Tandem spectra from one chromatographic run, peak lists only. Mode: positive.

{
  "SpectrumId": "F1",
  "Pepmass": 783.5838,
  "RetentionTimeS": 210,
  "ions": [[184.071,0.02],[301.137,0.01],[393.298,1.00],[413.267,0.42],[425.325,0.02],[616.199,0.03],[723.278,0.01],[783.583,0.64]]
}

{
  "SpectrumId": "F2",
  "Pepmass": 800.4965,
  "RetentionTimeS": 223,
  "ions": [[59.062,0.03],[149.022,0.05],[150.025,0.02],[167.033,0.02],[184.072,0.02],[279.158,0.02],[280.162,0.02],[391.286,0.16],[392.290,0.30],[393.291,0.13],[408.311,0.02],[782.521,0.02],[783.604,0.01],[800.504,1.00]]
}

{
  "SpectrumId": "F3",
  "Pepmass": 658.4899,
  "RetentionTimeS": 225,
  "ions": [[133.060,0.01],[133.084,0.01],[177.090,0.19],[459.240,0.02],[459.262,0.01],[558.175,0.01],[616.180,0.01],[617.182,0.27],[638.153,0.03],[641.430,0.01],[658.487,1.00]]
}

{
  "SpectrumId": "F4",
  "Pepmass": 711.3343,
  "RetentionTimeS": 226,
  "ions": [[59.063,0.10],[219.175,0.03],[266.976,0.07],[413.267,0.16],[414.269,0.02],[414.277,0.07],[583.083,0.05],[583.115,0.06],[609.114,0.04],[616.186,0.06],[651.138,0.13],[651.259,0.03],[651.341,0.05],[711.338,1.00]]
}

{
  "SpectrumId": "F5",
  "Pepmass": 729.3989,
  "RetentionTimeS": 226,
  "ions": [[59.060,0.01],[59.065,0.03],[184.068,0.01],[301.127,0.01],[450.346,0.01],[451.283,0.12],[571.111,0.02],[616.164,0.06],[616.185,0.21],[669.091,0.06],[669.117,0.06],[669.134,0.02],[712.545,0.03],[729.399,1.00]]
}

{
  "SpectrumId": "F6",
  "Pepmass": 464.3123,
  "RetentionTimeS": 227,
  "ions": [[74.097,0.47],[88.111,0.04],[181.025,0.10],[223.063,0.02],[267.265,0.01],[391.300,0.02],[423.325,0.33],[429.097,0.01],[429.375,0.01],[441.329,0.01],[446.364,0.02],[447.124,0.01],[447.289,1.00],[464.318,0.37]]
}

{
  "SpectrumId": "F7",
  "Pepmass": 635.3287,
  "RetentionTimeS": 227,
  "ions": [[163.111,0.02],[215.143,0.01],[219.173,0.03],[241.191,0.01],[271.206,0.02],[279.113,0.01],[335.180,0.01],[361.100,0.02],[467.139,0.06],[523.204,0.12],[573.190,0.01],[579.265,0.16],[618.186,0.03],[635.328,1.00]]
}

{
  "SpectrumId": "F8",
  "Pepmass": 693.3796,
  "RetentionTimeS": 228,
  "ions": [[59.061,0.03],[301.139,0.04],[302.145,0.04],[303.148,0.03],[413.266,0.08],[414.270,0.16],[415.273,0.13],[633.168,0.01],[633.197,0.01],[693.380,1.00]]
}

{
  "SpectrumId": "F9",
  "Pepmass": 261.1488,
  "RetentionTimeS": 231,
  "ions": [[98.975,1.00],[99.977,0.46],[140.003,0.14],[158.996,0.30],[159.997,0.15],[160.033,0.15],[177.065,0.21],[201.066,0.11],[220.049,0.42],[226.140,0.18],[243.154,0.19]]
}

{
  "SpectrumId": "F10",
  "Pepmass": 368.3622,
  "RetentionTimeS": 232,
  "ions": [[59.062,0.23],[88.112,1.00],[89.115,0.55],[90.095,0.03],[221.011,0.03],[264.008,0.04],[266.970,0.07],[310.316,0.17],[323.322,0.06],[333.261,0.04],[333.281,0.08],[351.221,0.18],[351.283,0.06],[368.359,0.76]]
}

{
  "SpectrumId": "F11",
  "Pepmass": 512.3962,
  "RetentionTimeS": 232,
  "ions": [[177.091,0.10],[323.325,0.06],[363.334,0.09],[379.358,0.32],[381.344,0.07],[407.349,0.09],[421.371,0.64],[431.346,0.07],[449.360,0.21],[459.340,0.06],[467.377,0.44],[477.362,0.23],[495.370,0.61],[512.398,1.00]]
}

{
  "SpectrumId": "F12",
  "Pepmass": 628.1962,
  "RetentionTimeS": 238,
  "ions": [[223.063,0.23],[266.998,0.15],[281.049,0.16],[297.081,0.08],[341.017,0.15],[355.070,0.79],[371.101,1.00],[429.089,0.16],[445.120,0.28],[593.158,0.11],[611.171,0.08],[611.298,0.04],[611.330,0.06],[628.193,0.88]]
}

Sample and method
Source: Mus musculus
Study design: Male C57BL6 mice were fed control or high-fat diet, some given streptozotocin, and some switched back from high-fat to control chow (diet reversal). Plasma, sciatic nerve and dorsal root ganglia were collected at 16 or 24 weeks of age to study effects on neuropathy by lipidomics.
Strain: C57BL/6
Time: 24 weeks of age
Material: plasma
Treatment: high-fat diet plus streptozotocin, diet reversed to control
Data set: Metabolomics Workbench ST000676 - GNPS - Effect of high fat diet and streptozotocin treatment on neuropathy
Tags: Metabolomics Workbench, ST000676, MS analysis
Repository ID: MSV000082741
